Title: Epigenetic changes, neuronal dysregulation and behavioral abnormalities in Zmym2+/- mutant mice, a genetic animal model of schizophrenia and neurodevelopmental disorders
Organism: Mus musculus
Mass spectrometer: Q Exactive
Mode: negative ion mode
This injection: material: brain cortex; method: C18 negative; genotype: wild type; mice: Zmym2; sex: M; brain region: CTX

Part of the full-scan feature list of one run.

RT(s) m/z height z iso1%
51 245.043 5.2e6 - -
51 333.059 4.1e6 - -
51 226.996 3.4e6 - -
51 98.974 2.9e6 - -
51 273.038 2.6e6 - -
51 326.988 8.9e6 - -
51 344.038 2.3e6 - -
52 519.051 2.0e7 1 14
52 429.020 1.6e7 1 10
52 289.033 1.3e7 1 9
52 158.925 1.1e7 - -
52 489.041 1.1e7 1 12
52 319.043 5.2e6 1 12
52 364.944 3.8e6 - -
52 378.981 3.7e6 - -
52 390.900 3.7e6 - -
52 347.039 3.1e6 - -
52 549.061 2.6e6 1 17
52 78.959 1.3e8 - -
52 122.976 5.2e6 - -
52 358.002 2.4e6 - -
52 124.991 9.2e6 - -
53 96.969 3.5e8 1 0
53 194.946 9.9e7 - -
53 292.923 1.8e7 - -
53 476.957 5.3e6 - -
53 272.017 3.9e6 - -
53 241.012 2.3e6 - -
53 176.936 5.4e7 - -
53 168.990 3.0e7 - -
53 196.976 1.6e7 1 5
53 300.048 9.1e6 - -
53 314.905 9.0e6 - -
53 147.030 7.6e6 - -
53 122.976 5.5e6 - -
53 412.882 5.2e6 - -
53 199.001 4.1e6 - -
53 134.894 3.7e6 - -
53 574.934 3.3e6 1 10
53 192.023 3.1e6 - -
